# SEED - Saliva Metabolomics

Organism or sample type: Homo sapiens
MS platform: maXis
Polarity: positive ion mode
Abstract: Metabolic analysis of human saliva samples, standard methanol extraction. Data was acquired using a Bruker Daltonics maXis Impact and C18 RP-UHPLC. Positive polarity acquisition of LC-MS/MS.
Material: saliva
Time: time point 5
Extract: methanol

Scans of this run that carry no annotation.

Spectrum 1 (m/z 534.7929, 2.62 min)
70.0658 19
98.0604 13
126.0551 28
127.0867 74
128.0898 6
129.1023 17
147.0764 8
155.0815 100
156.0845 9
167.1179 13
186.1237 13
195.1126 25
244.1291 41
252.1340 24
283.1762 34
284.1787 6
312.1787 10
349.1862 11
360.7049 10
380.2284 51
381.2317 12
409.2305 10
409.7321 6
457.7564 11
458.2577 7
477.2804 18
478.2834 5
526.2960 16

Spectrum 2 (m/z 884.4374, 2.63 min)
147.0764 15
157.0971 26
185.0918 18
227.1028 4
244.1288 100
245.1317 13
283.1761 8
354.1767 5
372.1873 4
380.2282 11
467.2593 10
692.3679 5
749.3892 5
762.8775 10
763.3790 8
763.8801 4
792.3967 7
792.8986 6
875.9267 6
876.4277 5
884.4367 96

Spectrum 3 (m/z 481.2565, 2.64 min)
70.0658 35
98.0603 6
126.0551 10
127.0867 100
128.0894 8
129.1023 38
147.0765 17
155.0814 83
156.0847 7
157.0970 21
167.0814 17
185.0918 15
186.1238 31
195.1125 10
227.1022 6
244.1287 65
245.1318 9
252.1340 18
264.1337 6
282.1440 6
283.1758 62
284.1788 11
312.1778 8
339.1648 7
372.2223 6
380.2279 81
381.2303 18
467.2600 6

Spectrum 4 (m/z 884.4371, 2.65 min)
147.0761 15
157.0970 27
185.0919 18
227.1021 4
244.1290 100
245.1318 12
283.1760 8
354.1759 5
380.2283 12
467.2598 10
692.3701 4
749.3882 5
762.8771 9
763.3796 8
792.3950 5
792.8949 5
875.9257 6
876.4286 5
884.4365 84

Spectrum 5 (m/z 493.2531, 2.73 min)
70.0632 56
98.0569 26
110.0678 10
112.0837 7
115.0829 13
126.0512 34
127.0825 100
128.0849 7
129.0979 13
155.0762 73
156.0792 9
167.1120 17
187.1013 15
195.1062 23
198.1159 9
212.1311 11
213.1169 7
226.1107 19
244.1208 14
252.1248 7
254.1526 7
266.1053 10
283.1295 6
283.1666 10
309.1796 10
334.1749 8
380.2127 8
466.2600 6

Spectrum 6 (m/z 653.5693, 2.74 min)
70.0634 36
84.0783 9
98.0571 18
115.0829 12
126.0510 32
127.0824 84
129.0981 41
155.0762 100
167.1120 17
186.1177 14
195.1061 28
198.1168 15
226.1109 47
252.1256 25
266.1040 16
283.1303 32
283.1662 26
311.1249 9
323.1593 11
349.1744 12
366.2007 10
380.2139 42
381.2182 9
390.2315 15
420.2085 10
428.7213 11
477.2599 19
632.3018 9

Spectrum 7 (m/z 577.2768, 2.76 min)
70.0620 16
98.0552 7
126.0484 15
127.0801 71
128.0825 5
129.0956 5
155.0734 100
156.0764 10
167.1096 8
195.1026 13
213.1125 10
226.1066 14
252.1209 24
283.1255 7
349.1674 12
354.6742 10
403.1973 25
403.6983 11
451.7208 15
452.2230 8
454.2138 5
479.2107 5
483.2404 5
500.2444 27
500.7455 17
501.2454 5
551.2633 7
577.2704 5

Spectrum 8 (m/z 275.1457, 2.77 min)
69.0687 8
70.0592 12
75.0508 10
86.0921 44
95.0562 15
97.0688 7
103.0502 11
110.0682 11
112.0821 31
113.0642 6
115.0826 19
120.0747 100
121.0781 11
127.0805 13
129.0955 7
138.0527 12
140.0753 17
152.0745 8
155.0741 22
172.0993 9
180.0689 12
185.0914 6
197.0932 53
214.1179 10
223.0943 19
232.1269 7
242.1129 8
259.1398 17

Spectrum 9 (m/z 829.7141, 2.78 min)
70.0626 9
127.0811 9
129.0965 14
147.0698 14
155.0743 12
198.1144 9
226.1078 46
243.0978 25
244.1176 100
245.1204 12
283.1268 21
283.1633 13
340.1455 12
380.2108 29
451.1714 16
457.7365 10
468.1979 11
477.2571 15
525.2156 13
574.3060 10
623.3193 17
720.3671 16
748.6829 30
749.0173 34
749.3516 24
749.6859 11
817.4160 13
829.7131 50

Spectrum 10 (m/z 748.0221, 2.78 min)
70.0625 22
98.0557 10
115.0817 7
126.0493 22
127.0807 68
128.0840 6
129.0964 24
155.0742 100
156.0777 9
167.1098 12
195.1040 19
198.1143 8
226.1078 28
244.1174 17
252.1218 24
266.1004 9
283.1266 19
283.1630 14
323.1548 6
341.1655 19
349.1699 10
380.2091 24
381.2138 6
477.2545 12
639.2899 11
696.3304 8
696.6649 8
697.0007 7

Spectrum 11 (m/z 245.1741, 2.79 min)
70.0628 27
86.0930 52
95.0559 18
98.0556 7
100.0462 6
103.0499 11
112.0821 37
115.0815 37
116.0652 21
120.0754 68
124.0813 11
127.0807 12
130.0915 7
138.0517 11
140.0755 34
152.0752 9
155.0742 12
158.0852 32
166.0781 12
169.1007 8
172.1009 10
173.0839 22
175.1107 21
180.0683 7
197.0938 43
215.1039 17
232.1295 100
233.1308 8

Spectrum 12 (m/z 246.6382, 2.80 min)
70.0628 32
86.0930 63
91.0499 6
95.0564 24
100.0468 8
103.0496 10
112.0818 42
113.0661 7
115.0816 46
116.0658 30
120.0753 81
124.0816 14
127.0805 14
138.0494 17
140.0750 39
152.0754 12
155.0743 14
158.0849 37
166.0782 12
169.1003 8
172.1015 14
173.0842 28
175.1110 28
180.0684 7
197.0940 45
198.0799 7
215.1041 20
232.1294 100

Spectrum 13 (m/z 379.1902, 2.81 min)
70.0619 9
95.0568 12
100.0464 5
101.0686 6
110.0657 19
112.0818 19
115.0827 16
116.0649 10
120.0753 19
127.0821 6
129.0954 8
138.0585 6
140.0751 17
152.0731 7
155.0772 5
158.0867 13
166.0782 7
168.0715 6
172.0995 12
173.0818 6
175.1114 9
197.0940 49
214.1208 7
215.1035 16
232.1305 100
233.1293 12
263.1268 5
305.1480 16

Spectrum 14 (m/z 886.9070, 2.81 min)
70.0624 24
115.0818 21
126.0490 28
127.0807 35
129.0962 37
147.0699 16
155.0739 55
157.0895 18
195.1031 17
198.1147 26
226.1078 100
243.0974 32
244.1176 91
252.1222 21
283.1266 56
283.1618 21
340.1430 19
380.1756 15
380.2102 38
451.1731 15
468.1989 14
477.2562 24
525.2167 15
582.2717 19
826.3839 32
826.6370 24
826.8862 15
886.9074 63

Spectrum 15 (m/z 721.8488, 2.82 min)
70.0626 40
98.0558 17
115.0817 14
126.0493 35
127.0809 67
129.0967 40
147.0698 10
155.0742 100
157.0900 16
167.1100 16
186.1150 13
195.1033 31
198.1142 15
226.1082 56
244.1179 55
252.1222 30
266.1005 17
283.1267 36
283.1633 35
323.1564 10
349.1696 16
366.1966 9
380.2097 58
381.2135 12
477.2538 23
574.3042 12
639.2890 20
662.3284 14

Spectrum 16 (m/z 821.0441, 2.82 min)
70.0624 49
98.0559 21
115.0814 29
126.0490 47
127.0807 64
129.0966 45
155.0742 94
157.0898 56
167.1096 24
185.0836 30
186.1148 22
195.1035 39
198.1144 33
226.1081 96
243.0972 17
244.1179 58
252.1228 33
266.1011 28
283.1263 82
283.1625 53
380.2100 100
381.2126 22
390.2274 19
477.2555 30
596.2470 23
623.3173 28
632.2933 20
662.3253 20

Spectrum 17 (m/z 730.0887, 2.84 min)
70.0623 20
98.0559 10
115.0810 7
126.0489 22
127.0806 49
129.0962 12
130.0435 6
147.0692 23
155.0739 75
156.0767 5
157.0891 8
167.1095 11
185.0826 7
186.1146 6
195.1031 19
198.1142 8
226.1075 23
227.0927 8
244.1169 100
245.1201 13
252.1218 19
266.1010 6
283.1259 15
283.1620 13
331.1438 16
349.1694 11
380.2091 23
477.2539 10

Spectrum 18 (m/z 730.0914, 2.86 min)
70.0627 26
98.0559 14
115.0816 11
126.0493 27
127.0810 60
129.0964 22
147.0697 24
155.0746 80
156.0776 8
157.0899 19
167.1099 14
185.0834 13
186.1155 8
195.1041 23
198.1152 11
226.1085 35
244.1179 100
245.1208 12
252.1228 26
266.1007 11
283.1279 25
283.1628 22
323.1575 7
331.1451 15
349.1708 15
380.2109 31
477.2562 16
662.3278 10

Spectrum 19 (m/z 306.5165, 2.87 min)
70.0629 35
86.0927 68
95.0567 21
103.0501 19
112.0821 84
115.0820 61
120.0755 100
125.0677 17
139.0930 27
140.0752 34
156.1058 19
157.1022 29
158.0842 36
175.1120 25
183.1407 24
185.0957 26
195.1051 18
197.0927 33
215.1054 26
225.1618 43
232.1297 40
251.1522 32
253.1537 56
254.1533 39
270.1803 21
279.1428 18
287.2061 32
296.1660 18

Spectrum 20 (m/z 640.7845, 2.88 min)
70.0629 36
84.0409 10
101.0662 13
115.0812 15
126.0496 15
127.0812 26
129.0972 27
155.0748 32
157.0905 19
185.0839 15
186.0807 12
195.1045 18
198.1143 12
203.0934 100
204.0955 10
226.1084 45
244.1192 15
252.1226 10
266.1016 34
283.1268 39
283.1627 22
323.1577 11
335.1555 11
363.1497 13
380.1795 19
380.2100 31
476.2258 10
477.2479 10

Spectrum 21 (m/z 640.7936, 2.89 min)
70.0637 91
84.0424 20
98.0574 17
101.0679 27
115.0831 29
126.0506 29
127.0830 52
129.0984 50
155.0766 63
157.0920 39
167.1127 17
185.0868 23
186.0814 21
186.1179 23
195.1081 35
198.1172 36
203.0960 100
209.0850 24
226.1114 95
244.1208 35
252.1258 32
266.1046 46
283.1311 79
283.1671 48
323.1623 18
363.1544 21
380.2146 56
477.2585 18

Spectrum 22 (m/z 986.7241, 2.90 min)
70.0636 36
101.0680 17
115.0837 20
126.0512 31
127.0830 65
129.0981 29
155.0768 91
157.0915 28
167.1123 17
185.0867 18
195.1064 28
198.1169 21
226.1115 80
244.1213 100
252.1264 35
266.1044 18
283.1313 54
283.1667 27
313.1405 17
349.1750 17
380.1844 25
380.2164 93
400.1701 26
477.2630 39
558.2433 18
574.3131 24
983.9592 18
986.7253 92

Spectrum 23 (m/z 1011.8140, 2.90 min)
70.0633 34
126.0515 31
127.0826 55
129.0982 28
155.0766 89
157.0915 26
195.1068 34
198.1171 22
226.1116 91
244.1218 100
252.1260 32
266.1048 37
283.1312 65
283.1666 32
354.1660 27
363.1554 23
380.2168 84
400.1676 32
451.2504 25
477.2653 40
694.3587 40
990.4954 27
1008.9798 60
1009.2260 47
1009.4780 63
1009.7266 27
1009.9796 39
1011.8137 65

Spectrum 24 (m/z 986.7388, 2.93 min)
70.0642 39
115.0848 22
126.0526 31
127.0846 60
129.1001 32
155.0789 90
157.0947 35
167.1150 17
195.1096 30
198.1213 29
204.0844 18
226.1148 100
244.1251 92
252.1298 32
283.1365 59
283.1716 33
323.1643 17
354.1698 25
380.1899 28
380.2217 85
400.1751 20
477.2361 29
477.2725 33
574.3212 18
662.3470 17
885.1168 17
885.4515 17
986.7409 58

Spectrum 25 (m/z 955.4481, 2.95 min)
70.0628 19
115.0817 22
126.0502 15
127.0819 18
155.0751 37
195.1055 17
198.1159 23
226.1093 100
228.1354 15
243.1348 16
252.1238 16
283.1285 27
283.1647 15
297.1436 30
337.1368 23
354.1624 46
380.2128 26
590.0397 14
664.3250 15
786.0491 45
786.3832 62
786.7177 49
787.0511 23
884.7598 63
885.0942 92
885.4299 75
885.7626 47
886.0975 20

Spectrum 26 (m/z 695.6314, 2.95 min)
70.0631 41
115.0824 26
126.0499 15
127.0818 19
129.0972 26
141.0964 15
155.0755 29
157.0909 45
169.0910 14
185.0849 20
186.1164 18
195.1051 19
198.1161 23
226.1094 100
227.1110 14
244.1195 35
252.1240 14
283.1291 29
283.1649 16
297.1436 17
323.1583 17
337.1372 18
341.1677 27
354.1630 25
380.1823 14
380.2112 21
451.2450 20
662.3347 14

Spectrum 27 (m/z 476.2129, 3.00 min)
88.0432 19
102.0599 20
111.0595 23
112.0909 31
120.0863 40
129.1072 70
139.0553 27
157.0670 18
158.0988 14
167.0520 18
171.0831 16
175.1257 100
240.1072 21
240.1426 26
268.1030 42
296.1007 24
296.2010 30
297.1769 14
314.2032 17
360.2516 23
366.8740 19
375.8786 19
381.8827 55
382.2159 38
424.7731 28
425.2769 17
427.2938 43
435.2881 14

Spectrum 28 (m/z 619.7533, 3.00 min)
70.0686 52
84.0480 21
101.0750 19
115.0912 35
126.0603 12
127.0920 16
141.1077 43
155.0872 25
157.1030 14
169.1038 38
195.1198 17
198.1313 25
226.1274 100
243.1546 17
244.1389 13
266.1225 12
283.1505 31
283.1869 13
297.1662 17
323.1828 19
337.1636 21
340.2084 12
341.1963 19
354.1898 27
380.2095 19
451.2463 15
477.2675 13
560.9930 13

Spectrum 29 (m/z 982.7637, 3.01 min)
70.0686 9
115.0907 8
147.0817 14
155.0871 8
198.1306 9
226.1271 45
243.1536 9
244.1381 100
245.1411 13
266.1605 7
297.1653 17
323.1838 8
337.1639 9
340.2104 10
354.1898 36
380.2431 11
451.2470 32
452.2479 11
694.3749 20
695.3773 10
747.4063 11
786.1128 12
786.4415 18
786.7785 13
884.8286 16
885.1642 24
885.4979 19
885.8313 14

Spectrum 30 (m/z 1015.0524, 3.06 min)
70.0673 8
127.0892 17
155.0846 33
198.1274 6
226.1228 32
244.1340 23
252.1388 17
297.1606 11
337.1554 8
349.1945 8
354.1834 24
380.2355 7
451.2754 11
548.3255 21
549.3286 6
626.6740 13
627.0050 11
725.3891 11
725.7238 10
791.4537 21
792.4554 10
937.5112 16
938.0158 14
938.5181 8
939.5037 21
940.0069 22
940.5042 13
1015.0525 100

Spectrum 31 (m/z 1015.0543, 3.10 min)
127.0889 19
155.0849 39
195.1170 6
198.1280 4
203.1425 4
213.1272 5
226.1233 14
244.1337 22
252.1386 21
283.1449 5
297.1585 4
349.1942 9
354.1843 10
365.1503 4
451.2738 11
548.3281 25
549.3334 5
674.3370 5
694.3934 5
712.3852 4
791.4545 21
792.4565 9
937.5160 21
938.0147 12
938.5191 7
939.0209 5
1001.5875 5
1015.0532 100

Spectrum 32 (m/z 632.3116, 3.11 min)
70.0669 16
84.0469 6
101.0733 6
155.0843 6
183.0803 5
199.0747 5
203.1063 100
204.1093 11
226.1228 7
238.1237 6
243.1145 10
266.1187 78
267.1211 13
280.2077 5
313.1561 8
314.1478 5
326.1517 7
335.1772 34
336.1810 7
363.1715 30
364.1769 7
448.2637 21
449.2681 7
458.2088 5
476.2600 23
477.2595 8
533.2792 11
586.2655 5

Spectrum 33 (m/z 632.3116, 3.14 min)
129.1044 13
157.0625 9
175.1224 27
203.1065 26
254.0814 12
266.1183 17
268.0978 11
288.2080 13
296.0934 7
335.1768 7
363.1722 9
435.2789 37
436.2802 9
445.7477 16
446.2492 8
471.7466 7
485.2514 7
494.2553 31
494.7568 17
528.7693 10
529.2618 9
537.7723 100
538.2740 62
538.7736 15
563.3773 18
586.7606 55
587.2625 28
587.7640 7

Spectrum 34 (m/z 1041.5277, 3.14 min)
127.0892 10
155.0845 23
169.1003 7
198.1267 8
213.1272 100
214.1302 11
226.1227 47
243.1500 11
266.1550 10
270.1492 32
283.1448 20
297.1609 23
337.1566 9
340.2044 10
354.1836 38
380.2334 10
451.2374 37
452.2395 9
478.2387 8
495.2641 58
496.2668 13
676.3518 9
688.3501 7
733.3737 12
747.3876 17
945.4919 35
946.4939 20
974.4898 8

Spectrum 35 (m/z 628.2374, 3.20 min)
72.0828 6
86.0989 27
120.0836 12
147.0784 5
166.0889 17
173.1304 6
185.1680 100
186.1722 12
201.1262 5
213.1634 21
226.1230 5
244.1312 10
276.1386 6
422.1344 5
596.1985 7

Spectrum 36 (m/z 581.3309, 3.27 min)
70.0668 11
126.0567 4
195.1163 8
197.1066 12
199.1438 5
213.1409 8
214.1335 14
247.1694 15
261.1670 38
279.1378 100
280.1406 18
295.6961 7
299.2236 8
309.6941 38
310.1957 19
327.2189 34
328.2216 6
335.2117 5
358.2206 13
358.7218 7
407.2472 4
424.2727 8
432.2676 5
521.3266 5
529.3181 8
544.2816 7

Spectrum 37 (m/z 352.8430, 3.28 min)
70.0677 9
71.0704 6
83.0640 4
86.0986 4
110.0731 100
112.0880 10
113.0892 5
120.0820 27
136.0791 7
152.0835 12
157.1100 7
167.0961 5
168.0893 7
179.0962 10
180.0811 5
181.1053 4
197.1060 12
208.0744 8
225.1013 25
241.1373 6
277.1505 8
294.1728 5

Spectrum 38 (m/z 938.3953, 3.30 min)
86.0983 17
175.1220 17
185.1677 100
186.1708 11
213.1628 50
214.1659 6
300.1960 11
304.1658 22
415.2213 9
432.1423 7
433.2097 29
548.2377 68
549.2412 17
661.3226 30
662.3244 9
783.3289 16
783.8310 11
808.3920 27
809.3950 12
832.3188 19
832.8198 15
833.3211 8
889.4058 21
889.9077 19
890.4100 9
929.8912 7
936.4525 10
938.3952 84

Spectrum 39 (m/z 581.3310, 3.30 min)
70.0671 14
195.1155 9
197.1053 10
199.1435 4
213.1423 10
214.1328 14
247.1683 12
261.1661 34
266.1546 5
279.1375 100
280.1405 16
295.6956 9
299.2224 8
309.1956 5
309.6937 33
310.1945 14
327.2181 32
328.2233 5
335.2126 5
358.2202 11
358.7212 5
363.2060 5
407.2462 4
424.2696 6
529.3178 9
544.2786 4

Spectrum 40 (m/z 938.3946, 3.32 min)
86.0982 22
175.1213 16
185.1672 100
186.1707 15
203.0681 7
213.1624 50
226.1215 7
300.1953 12
304.1661 22
415.2233 8
432.1408 6
433.2084 29
548.2377 57
549.2402 16
661.3219 29
662.3250 8
783.3317 12
783.8271 7
808.3893 23
809.3939 11
832.3184 15
832.8161 11
833.3214 7
889.4048 16
889.9067 13
890.4072 10
936.4532 9
938.3932 58

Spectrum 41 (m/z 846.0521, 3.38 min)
86.0974 39
129.1034 29
228.1361 22
232.1431 32
244.0950 40
266.1524 25
284.1621 25
312.1578 22
359.1239 31
365.6992 33
381.1803 38
398.2054 23
422.2392 25
426.2007 54
458.2377 100
459.2420 31
555.2429 53
563.8172 39
564.3203 23
607.3346 26
607.8343 22
643.3547 25
670.2716 36
730.3914 57
813.0581 25
813.3903 30
834.9155 25
843.4722 29

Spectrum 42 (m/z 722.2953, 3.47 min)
86.0985 7
110.0729 5
119.0503 5
133.0618 39
136.0775 100
137.0800 11
202.0845 5
213.0536 14
221.0935 6
230.0795 10
231.0643 29
233.0962 6
248.0912 45
249.0925 5
249.1630 11
251.1068 16
277.1573 6
279.1008 24
308.1307 4
336.1220 20
365.1455 6
393.1420 6
394.1293 5
411.1539 15
422.1694 11
454.1634 6
471.1873 6
540.2208 5

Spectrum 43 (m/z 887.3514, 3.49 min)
70.0667 4
86.0979 7
157.0990 10
185.0939 25
219.1361 14
226.0851 4
244.0955 7
298.1797 5
311.1747 7
316.1897 100
317.1925 16
339.1703 10
359.1230 5
403.2222 26
404.2251 5
408.1907 6
425.2093 5
453.2126 9
582.2554 13
583.2572 4
680.2592 5
697.2845 9
796.3511 6

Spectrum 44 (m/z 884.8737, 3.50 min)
70.0668 5
86.0982 7
157.0987 12
185.0936 24
219.1364 13
226.0845 5
228.1376 7
244.0963 5
311.1748 7
316.1902 100
317.1926 15
339.1690 9
403.2221 26
404.2256 5
408.1907 4
425.2090 5
453.2128 8
582.2554 15
583.2595 4
697.2825 10
796.3536 6

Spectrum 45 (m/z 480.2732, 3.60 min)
86.0976 56
113.0726 5
120.0822 100
121.0850 6
157.1351 29
181.0620 4
185.1046 5
195.1148 5
199.1826 11
219.1350 17
227.1772 4
233.1669 83
234.1700 14
237.1367 15
254.1630 13
261.1617 37
262.1641 7
385.2583 9
418.2484 5

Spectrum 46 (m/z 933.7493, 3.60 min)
86.0980 10
147.0774 12
167.0823 6
185.0939 7
226.1210 13
244.0950 9
244.1315 100
245.1348 14
283.1430 5
311.1747 7
331.1646 5
339.1697 9
428.2171 12
449.2159 6
453.2124 12
467.2290 11
468.2239 5
485.2396 23
486.2425 7
582.2563 14
583.2545 6
680.2607 5
697.2823 10
710.3503 32
711.3530 14
796.3511 8
824.3907 5
881.4141 11

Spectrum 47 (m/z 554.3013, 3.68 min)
70.0662 28
98.0618 10
120.0822 56
126.0563 25
167.1190 16
181.1167 42
195.1149 72
196.1174 9
219.1512 47
220.1544 8
244.1429 21
247.1466 14
264.1739 13
279.1358 90
280.1385 16
292.1681 43
293.1717 8
361.2255 20
376.1898 57
377.1937 16
389.2211 100
390.2245 27
441.2542 9
458.2793 16
473.2440 29
474.2440 8
486.2746 22
538.3038 8

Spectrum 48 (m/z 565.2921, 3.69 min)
70.0672 25
98.0612 14
120.0820 100
121.0850 12
126.0562 35
167.1194 24
181.1171 40
195.1149 72
219.1510 91
220.1537 13
244.1419 24
247.1457 18
279.1366 99
280.1400 18
292.1678 60
361.2257 21
376.1895 79
377.1920 19
389.2215 100
390.2246 31
393.6962 23
394.1983 19
441.2512 14
442.2225 42
442.7252 28
458.2831 17
473.2433 35
486.2746 27

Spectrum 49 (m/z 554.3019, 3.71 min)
70.0665 30
98.0614 6
120.0821 51
126.0564 22
167.1198 15
181.1172 42
195.1152 72
196.1185 6
219.1514 42
220.1544 8
244.1426 19
247.1477 10
264.1739 12
279.1369 87
280.1395 16
292.1683 46
293.1719 6
361.2269 23
376.1902 56
377.1929 14
389.2216 100
390.2249 24
441.2530 11
458.2797 18
473.2423 28
474.2458 8
486.2749 21
538.3054 7

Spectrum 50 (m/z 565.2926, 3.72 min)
70.0667 24
98.0614 15
120.0825 93
126.0560 35
167.1195 22
181.1175 46
195.1151 77
219.1520 77
220.1548 13
244.1437 19
247.1461 22
279.1367 100
280.1401 14
292.1687 46
361.2273 18
376.1900 67
377.1922 12
389.2217 89
390.2257 24
393.6945 27
394.1967 17
441.2518 15
442.2239 39
442.7242 30
458.2811 13
473.2436 32
486.2757 26
526.2654 10

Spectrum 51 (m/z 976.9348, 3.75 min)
86.0985 73
167.0837 42
185.0948 30
199.1827 21
203.1411 100
228.1368 20
229.1564 19
244.0946 29
254.1163 37
270.1820 19
280.1694 46
298.1798 36
339.1685 25
383.2701 19
385.2104 21
408.1902 19
411.2644 32
453.2110 32
498.2934 27
500.3125 73
501.3149 24
582.2558 76
583.2606 20
587.3459 34
697.2841 43
698.2820 19
796.3571 33
869.3460 19
